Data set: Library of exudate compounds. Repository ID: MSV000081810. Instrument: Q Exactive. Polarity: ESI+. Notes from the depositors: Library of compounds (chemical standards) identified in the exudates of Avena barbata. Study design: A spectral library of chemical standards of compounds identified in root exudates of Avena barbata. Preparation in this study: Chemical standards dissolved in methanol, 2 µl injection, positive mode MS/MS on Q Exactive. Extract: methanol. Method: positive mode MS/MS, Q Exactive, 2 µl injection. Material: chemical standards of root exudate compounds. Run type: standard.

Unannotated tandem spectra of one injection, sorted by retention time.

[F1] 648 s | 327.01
  Peak m/z   Height %
    98.985        100
   174.993         58
   251.001         22
   327.009          3

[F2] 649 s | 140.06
  Peak m/z   Height %
    56.966         10
    71.953          4
    85.077          8
    98.072          5
    98.976         84
   112.088         19
   113.047          6
   116.987        100
   134.997         88
   140.057         24

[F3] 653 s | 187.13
  Peak m/z   Height %
    83.087          9
    88.022         70
   104.993         61
   105.049          5
   130.939          4
   142.069          3
   187.127        100

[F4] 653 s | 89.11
  Peak m/z   Height %
    70.066         14
    71.070          2
    72.045         16
    72.082        100
    73.085          2

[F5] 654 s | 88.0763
  Peak m/z   Height %
    70.066         25
    71.069          1
    72.045          7
    72.082         30
    88.077        100

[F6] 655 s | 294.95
  Peak m/z   Height %
    58.976          2
   157.050          5
   184.020         21
   184.991         14
   203.093          3
   205.876          3
   240.082          5
   250.988         13
   269.035          6
   294.953        100

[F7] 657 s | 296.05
  Peak m/z   Height %
    88.077         33
   170.965         18
   184.020        100
   210.957         73
   219.936          4
   240.082         72
   250.989         41
   269.035         30
   272.990          4

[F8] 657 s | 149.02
  Peak m/z   Height %
    62.983         22
    65.040          2
    79.956          1
    93.070          1
   105.034          1
   121.029         12
   122.032          1
   125.998          1
   130.087          1
   149.024        100

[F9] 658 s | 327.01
  Peak m/z   Height %
    98.985        100
   174.993         56
   251.001         23
   327.010          4

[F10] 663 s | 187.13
  Peak m/z   Height %
    83.086         10
    88.022         75
   104.993         65
   105.049          5
   142.069          3
   187.127        100

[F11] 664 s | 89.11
  Peak m/z   Height %
    70.066         18
    71.070          2
    72.045         16
    72.082        100

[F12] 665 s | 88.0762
  Peak m/z   Height %
    70.066         25
    72.045          6
    72.082         27
    88.077        100

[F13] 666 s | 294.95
  Peak m/z   Height %
    88.077          3
   157.050          5
   184.020         20
   184.991         12
   203.091          3
   212.884          3
   240.081          4
   250.988         14
   269.036          4
   294.953        100

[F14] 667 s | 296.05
  Peak m/z   Height %
    62.983          4
    88.077         14
    99.990          3
   170.965         17
   184.020        100
   205.252          3
   210.957         75
   240.082         53
   250.990         38
   269.035         27

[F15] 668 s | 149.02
  Peak m/z   Height %
    62.983         27
    65.040          1
    93.035          1
   105.035          1
   121.029         11
   125.998          1
   130.087          2
   149.024        100

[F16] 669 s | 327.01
  Peak m/z   Height %
    98.985        100
   174.993         55
   251.001         19
   327.010          3

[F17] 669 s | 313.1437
  Peak m/z   Height %
    91.055        100
    92.058          5
   149.024         50
   205.087          4
   272.971         14

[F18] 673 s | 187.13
  Peak m/z   Height %
    83.087          9
    88.022         70
   104.993         58
   105.049          3
   130.939          2
   142.069          4
   187.127        100

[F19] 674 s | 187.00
  Peak m/z   Height %
    83.086         10
    88.022        100
   104.993         85
   105.049          2
   142.069          6
   163.019          2

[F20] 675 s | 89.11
  Peak m/z   Height %
    70.066         16
    72.045         21
    72.082        100
    73.085          3

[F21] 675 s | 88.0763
  Peak m/z   Height %
    70.066         23
    72.045          7
    72.082         27
    88.077        100

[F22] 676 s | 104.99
  Peak m/z   Height %
    58.066         60
    61.063          6
    62.983         40
    70.066         60
    86.061         11
    86.976          6
    88.077        100

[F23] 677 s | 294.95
  Peak m/z   Height %
   134.975          3
   157.050         14
   184.020         24
   184.992         16
   185.139          3
   240.082         16
   250.988         16
   260.281          3
   269.035         11
   294.953        100

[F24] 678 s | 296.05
  Peak m/z   Height %
    88.077         20
   117.092          4
   130.932          4
   170.965         18
   184.020        100
   210.957         78
   212.878          4
   240.082         51
   250.989         32
   269.036         24

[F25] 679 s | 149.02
  Peak m/z   Height %
    62.983         30
    65.040          1
    93.034          1
   105.034          1
   121.029         12
   125.998          1
   130.087          2
   149.024        100

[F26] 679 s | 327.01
  Peak m/z   Height %
    98.985        100
   174.993         54
   251.001         21
   327.009          4

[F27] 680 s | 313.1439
  Peak m/z   Height %
    91.055        100
    92.059          4
   149.024         50
   150.027          3
   205.087          3
   272.971         12

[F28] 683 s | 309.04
  Peak m/z   Height %
    59.061        100
    60.057         11
    60.065          2
   182.958          8
   200.969         11

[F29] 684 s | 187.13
  Peak m/z   Height %
    83.087          8
    88.022         70
    89.026          3
   104.993         56
   105.049          2
   142.069          3
   187.127        100

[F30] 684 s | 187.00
  Peak m/z   Height %
    83.086         12
    88.022        100
   104.993         82
   105.049          2
   142.069          5
   163.018          2
   181.029          2

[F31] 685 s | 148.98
  Peak m/z   Height %
    62.983        100
    65.040          3
   105.035          7
   121.029         37
   125.998          3
   130.087          7

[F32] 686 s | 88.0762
  Peak m/z   Height %
    70.066         24
    72.045          8
    72.082         28
    88.077        100

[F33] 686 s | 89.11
  Peak m/z   Height %
    70.066         16
    72.045         21
    72.082        100
    73.085          3

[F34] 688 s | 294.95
  Peak m/z   Height %
   129.165          3
   140.042          3
   157.050          5
   184.020         23
   184.991         21
   185.994          3
   240.083          7
   250.989         11
   269.036          6
   294.953        100

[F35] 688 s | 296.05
  Peak m/z   Height %
    88.077         18
    91.090          3
   170.965         20
   184.020         82
   210.957        100
   221.892          3
   240.083         42
   250.989         24
   257.799          3
   269.035         13

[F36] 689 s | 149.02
  Peak m/z   Height %
    62.983         35
    65.040          2
    93.034          1
   105.034          1
   121.029         12
   130.087          3
   149.024        100

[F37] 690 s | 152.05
  Peak m/z   Height %
    58.066         10
    59.050          1
    59.074         15
    89.061          6
   111.068          1
   129.933          1
   152.048        100

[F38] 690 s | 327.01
  Peak m/z   Height %
    98.985        100
   174.993         56
   251.001         24

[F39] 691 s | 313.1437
  Peak m/z   Height %
    91.055        100
    92.059          3
   149.024         54
   205.087          4
   226.931          3
   272.971         11

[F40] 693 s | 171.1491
  Peak m/z   Height %
    62.983         21
    72.045         19
    83.087          6
    89.072         46
    90.075          1
   125.108          2
   144.985          1
   171.150        100

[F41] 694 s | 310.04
  Peak m/z   Height %
    59.062         34
    60.057        100
   182.958         12
   200.969         16
   268.960          3
   286.969          4

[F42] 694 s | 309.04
  Peak m/z   Height %
    59.062        100
    60.057         79
   182.958         13
   200.969         16
   268.959          3
   286.970          3

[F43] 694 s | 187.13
  Peak m/z   Height %
    83.086         11
    88.022         66
   104.993         57
   105.049          3
   142.069          4
   187.127        100

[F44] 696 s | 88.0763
  Peak m/z   Height %
    70.066         23
    72.045          7
    72.082         14
    88.077        100

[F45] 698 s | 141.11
  Peak m/z   Height %
    58.066          8
    71.061          9
    85.077         47
    98.072         32
    98.976         24
   112.088        100
   116.987         32
   117.990          5
   119.020          5
   134.997         31

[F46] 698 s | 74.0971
  Peak m/z   Height %
    56.051         49
    74.097        100

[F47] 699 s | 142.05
  Peak m/z   Height %
    58.066         10
    71.062         11
    85.077         57
    86.080          4
    98.072         34
   112.088        100
   113.091         10
   119.020         15
   124.087          3
   142.048         23

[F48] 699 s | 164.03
  Peak m/z   Height %
    62.983         83
   105.034          6
   119.020         29
   124.025          8
   135.045          8
   137.030          7
   142.036        100
   145.029          7
   160.046         21
   164.030         26

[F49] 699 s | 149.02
  Peak m/z   Height %
    62.983         34
    65.040          2
   105.034          1
   121.029         12
   130.087          1
   149.024        100

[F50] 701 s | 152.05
  Peak m/z   Height %
    58.066         11
    59.050          1
    59.074         14
    89.061          3
   111.067          1
   130.117          1
   152.048        100

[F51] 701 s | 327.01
  Peak m/z   Height %
    98.985        100
   174.993         57
   251.001         21
   327.009          3

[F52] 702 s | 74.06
  Peak m/z   Height %
    56.051        100
    74.061         19

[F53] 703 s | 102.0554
  Peak m/z   Height %
    56.051         57
    60.046          2
    74.025        100
    74.061         64
    75.064          2
    84.045         20
    85.029          9
   102.056         80

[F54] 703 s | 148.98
  Peak m/z   Height %
    62.983        100
    65.040          3
    73.066          3
    87.045          2
   105.034          3
   121.029         33
   130.087          7

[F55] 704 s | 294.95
  Peak m/z   Height %
    75.943          3
    88.077          5
   138.823          4
   157.050          9
   184.020         30
   184.992          6
   188.226          4
   240.083         19
   294.953        100

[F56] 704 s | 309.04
  Peak m/z   Height %
    59.062         61
    60.057        100
   182.958          8
   200.969         11

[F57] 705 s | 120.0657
  Peak m/z   Height %
    56.051         21
    74.025          3
    74.061        100
    75.064          2
   102.056          7
   120.066         14

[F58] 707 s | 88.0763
  Peak m/z   Height %
    70.066         24
    72.045          6
    72.082         13
    88.077        100

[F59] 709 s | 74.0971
  Peak m/z   Height %
    56.051         46
    74.097        100

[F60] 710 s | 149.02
  Peak m/z   Height %
    62.983         51
    65.040          1
   105.035          2
   121.029         12
   130.087          1
   149.024        100

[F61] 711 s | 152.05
  Peak m/z   Height %
    54.067          1
    58.066         12
    59.074         15
    60.077          1
    82.977          1
    89.061          4
   111.923          1
   132.075          1
   152.048        100

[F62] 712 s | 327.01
  Peak m/z   Height %
    98.985        100
   174.993         58
   251.001         21
   327.009          4

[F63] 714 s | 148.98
  Peak m/z   Height %
    62.983        100
   121.029         18

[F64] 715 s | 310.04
  Peak m/z   Height %
    59.061         20
    60.057        100
   138.968          4
   182.958         39
   200.969         48
   268.960          6
   286.970          9

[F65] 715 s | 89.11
  Peak m/z   Height %
    70.066         25
    72.045         25
    72.082        100
    73.085          3

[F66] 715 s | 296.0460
  Peak m/z   Height %
    62.983         11
    88.077         10
   170.965         16
   184.020         51
   185.993          2
   186.989          8
   210.957        100
   240.082         22
   250.989          4
   269.035          2

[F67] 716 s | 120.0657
  Peak m/z   Height %
    56.051         21
    74.025          3
    74.061        100
    75.064          2
   102.056          7
   120.066         13

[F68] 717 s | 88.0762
  Peak m/z   Height %
    70.066         24
    71.069          1
    72.045          7
    72.082         20
    88.077        100

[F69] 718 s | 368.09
  Peak m/z   Height %
    59.061         27
    60.057        100
   309.044          2
   310.037         11

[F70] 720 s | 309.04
  Peak m/z   Height %
    59.061        100
    60.057         52
   182.958         32
   200.969         43
   268.959          5
   286.969          5

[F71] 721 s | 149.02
  Peak m/z   Height %
    62.983         67
    65.040          2
   121.029         12
   149.024        100

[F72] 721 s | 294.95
  Peak m/z   Height %
    88.077          5
   157.050          6
   184.020         22
   184.992         23
   185.993         12
   203.092          4
   240.083         18
   250.988         12
   270.990          3
   294.953        100

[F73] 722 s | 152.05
  Peak m/z   Height %
    58.066         13
    59.050          1
    59.074         17
    89.060          3
   152.048        100

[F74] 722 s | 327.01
  Peak m/z   Height %
    98.985        100
   174.993         53
   251.001         20
   327.008          2

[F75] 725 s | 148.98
  Peak m/z   Height %
    62.983        100
    65.039          5
   121.029         27
   130.087          2

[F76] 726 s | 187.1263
  Peak m/z   Height %
    83.086         11
    88.022         88
   104.993         31
   105.049          4
   142.069          4
   187.127        100

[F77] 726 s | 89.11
  Peak m/z   Height %
    70.066         16
    71.070          2
    72.045         22
    72.082        100
    73.085          2

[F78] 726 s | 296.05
  Peak m/z   Height %
    59.050          3
    62.983          4
    88.077         13
   170.965         21
   184.020         68
   186.989          5
   210.957        100
   240.083         39
   250.989         17
   269.036         14

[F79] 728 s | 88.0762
  Peak m/z   Height %
    70.066         24
    72.045          7
    72.082         25
    88.077        100

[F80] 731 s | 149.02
  Peak m/z   Height %
    62.983         47
    65.040          1
   105.034          1
   121.029         12
   149.024        100

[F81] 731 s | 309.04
  Peak m/z   Height %
    59.061        100
    60.057         10
   182.958         14
   200.969         14
   286.969          2

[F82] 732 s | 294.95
  Peak m/z   Height %
    59.050          5
    88.076          5
   157.050          4
   184.020         21
   184.991         19
   203.093          5
   240.083         12
   250.989         13
   269.035         11
   294.953        100

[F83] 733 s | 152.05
  Peak m/z   Height %
    58.066         11
    59.050          1
    59.074         14
    89.061          4
    93.958          1
   109.102          1
   152.048        100

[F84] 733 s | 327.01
  Peak m/z   Height %
    98.985        100
   174.993         55
   251.001         26
   327.009          3

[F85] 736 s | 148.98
  Peak m/z   Height %
    62.983        100
    65.040          3
   105.034          2
   121.029         27
   130.087          2

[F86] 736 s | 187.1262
  Peak m/z   Height %
    83.086         12
    88.022         79
   104.993         51
   105.049          5
   142.069          4
   187.127        100

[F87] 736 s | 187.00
  Peak m/z   Height %
    83.086         13
    88.022        100
   104.993         78
   105.049          2
   130.939          4
   142.069          6
   163.019          6
   181.029          8

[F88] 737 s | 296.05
  Peak m/z   Height %
    62.983          4
    88.077         11
   141.896          3
   170.964         20
   184.020         71
   210.957        100
   223.978          3
   240.083         35
   250.990         28
   269.036         15

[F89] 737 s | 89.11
  Peak m/z   Height %
    70.066         18
    71.070          2
    72.045         23
    72.082        100
    73.085          3

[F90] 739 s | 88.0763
  Peak m/z   Height %
    70.066         25
    72.045          6
    72.082         25
    88.077        100

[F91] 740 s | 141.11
  Peak m/z   Height %
    58.066         12
    71.062          8
    74.097          4
    85.077         54
    98.072         31
    98.976         19
   112.088        100
   116.987         25
   119.020          6
   134.997         24

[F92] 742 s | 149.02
  Peak m/z   Height %
    62.983         35
    65.039          1
    93.034          1
   121.029         11
   125.998          1
   130.087          1
   149.024        100

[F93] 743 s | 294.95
  Peak m/z   Height %
    88.076          4
   157.051          5
   184.020         21
   184.992          7
   240.081         13
   250.988         12
   269.036          6
   294.953        100

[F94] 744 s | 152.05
  Peak m/z   Height %
    58.066         12
    59.050          1
    59.074         16
    59.929          1
    89.061          4
   111.091          1
   129.934          1
   152.048        100

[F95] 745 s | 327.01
  Peak m/z   Height %
    98.985        100
   174.993         58
   251.001         25
   327.009          3

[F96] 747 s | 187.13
  Peak m/z   Height %
    78.957          2
    83.087          8
    88.022         74
   104.993         68
   105.049          3
   142.069          5
   187.127        100

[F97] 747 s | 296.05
  Peak m/z   Height %
    62.983          6
    88.077          8
   101.061          5
   170.965          8
   184.020         94
   210.958        100
   240.083         65
   241.085          5
   250.989         39
   269.035         26

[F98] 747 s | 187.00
  Peak m/z   Height %
    83.087         11
    88.022         96
   104.993        100
   105.049          5
   142.070          8
   163.019          5
   181.030          4

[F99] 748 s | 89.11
  Peak m/z   Height %
    70.066         18
    72.045         20
    72.082        100
    73.085          2

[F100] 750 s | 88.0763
  Peak m/z   Height %
    70.066         25
    72.045          8
    72.082         25
    88.077        100
